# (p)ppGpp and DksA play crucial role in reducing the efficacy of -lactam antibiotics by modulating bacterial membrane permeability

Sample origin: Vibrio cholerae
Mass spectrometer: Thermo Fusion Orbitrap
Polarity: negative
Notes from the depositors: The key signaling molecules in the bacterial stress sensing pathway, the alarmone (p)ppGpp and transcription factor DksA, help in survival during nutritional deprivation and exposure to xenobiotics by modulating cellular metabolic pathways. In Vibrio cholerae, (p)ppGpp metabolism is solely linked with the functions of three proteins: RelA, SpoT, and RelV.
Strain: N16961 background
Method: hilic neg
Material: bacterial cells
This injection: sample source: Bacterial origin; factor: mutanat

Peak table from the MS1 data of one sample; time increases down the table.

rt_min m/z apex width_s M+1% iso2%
18.41 98.967 4.7e4 16 - -
18.41 194.956 5.7e3 150 - -
18.44 116.972 4.7e4 11 - -
18.44 127.001 3.6e4 27 - -
18.44 72.993 1.6e4 246 - -
18.47 532.842 5.2e3 18 - -
18.47 157.052 4.8e3 27 - -
18.50 129.056 4.2e4 29 12 -
18.50 143.071 3.8e4 37 - -
18.50 288.887 1.1e4 322 - -
18.50 428.857 5.0e3 53 - -
18.53 157.087 3.6e4 41 - -
18.53 172.106 5.8e3 97 - -
18.56 406.950 5.0e3 43 - -
18.62 134.047 3.4e4 25 - -
18.62 506.748 5.3e3 34 - -
18.65 105.019 2.9e4 55 - -
18.68 101.024 6.1e4 29 - -
18.68 98.967 5.1e4 14 - -
18.68 144.066 8.1e3 32 - -
18.68 127.040 7.2e3 120 - -
18.68 492.837 6.3e3 182 - -
18.74 115.040 4.8e4 74 - -
18.74 290.936 5.5e3 152 - -
18.77 123.028 6.7e3 55 - -
18.80 134.895 3.2e4 26 - -
18.80 330.898 5.5e3 89 - -
18.80 336.971 5.0e3 69 - -
18.80 143.991 4.9e3 64 - -
18.83 116.972 4.9e4 35 - -
18.83 159.103 1.0e4 89 - -
18.83 291.028 7.0e3 140 - -
18.86 129.056 4.1e4 21 - -
18.86 132.020 5.2e3 69 - -
18.86 124.051 4.8e3 50 - -
18.89 75.009 5.1e4 56 - -
18.89 134.047 3.3e4 30 - -
18.89 640.721 6.2e3 25 - -
18.92 124.040 1.3e4 175 - -
18.92 148.061 7.7e3 417 - -
18.92 112.051 5.3e3 39 - -
19.01 143.071 3.8e4 92 - -
19.01 117.056 1.1e4 64 - -
19.01 158.082 6.0e3 213 - -
19.03 105.019 3.0e4 9 - -
19.03 173.082 5.5e3 90 - -
19.06 101.024 6.0e4 44 6 -
19.06 157.087 3.6e4 79 - -
19.09 384.867 1.7e4 577 - -
19.09 212.989 9.5e3 71 - -
19.09 221.067 5.2e3 58 - -
19.12 116.035 1.7e4 317 - -
19.15 328.901 8.7e3 470 - -
19.15 648.791 4.9e3 17 - -
19.18 378.886 5.4e3 127 - -
19.21 129.056 4.1e4 46 - -
19.21 117.019 1.8e4 367 - -
19.21 420.721 5.0e3 110 - -
19.24 136.040 7.7e3 72 - -
19.24 143.978 7.0e3 17 - -
19.27 460.915 9.3e3 143 - -
19.27 240.916 8.3e3 297 - -
19.30 158.912 3.0e4 67 - -
19.30 180.840 8.0e3 42 - -
19.33 115.040 3.5e4 48 - -
19.33 160.911 3.0e4 63 - -
19.33 176.843 1.2e4 97 - -
19.33 169.875 9.6e3 12 - -
19.35 134.894 3.7e4 14 - -
19.35 168.980 1.2e4 262 - -
19.35 100.004 9.2e3 322 - -
19.35 110.025 7.7e3 110 - -
19.35 223.082 7.4e3 124 - -
19.35 141.030 5.6e3 67 - -
19.35 211.134 5.1e3 39 - -
19.35 215.033 4.8e3 140 - -
19.38 114.019 1.6e4 410 - -
19.38 264.961 1.4e4 414 - -
19.38 184.994 5.2e3 152 - -
19.41 265.148 6.0e4 11 - -
19.41 309.175 1.4e4 9 - -
19.41 113.035 1.1e4 39 - -
19.41 353.201 8.7e3 9 - -
19.41 395.130 6.4e3 9 - -
19.41 421.227 6.2e3 11 - -
19.41 295.228 6.2e3 19 - -
19.44 158.912 2.9e4 30 - -
19.44 297.244 1.9e4 18 19 -
19.44 84.009 1.9e4 37 - -
19.44 244.961 9.0e3 64 - -
19.44 171.874 7.8e3 58 - -
19.44 99.020 6.5e3 69 - -
19.44 221.971 5.5e3 23 - -
19.44 112.040 5.4e3 131 - -
19.44 155.046 5.1e3 40 - -
19.47 241.217 3.5e4 12 18 -
19.47 293.180 2.9e4 7 - -
19.47 267.233 1.9e4 9 - -
19.47 167.983 1.5e4 439 - -
19.47 409.146 1.5e4 9 - -
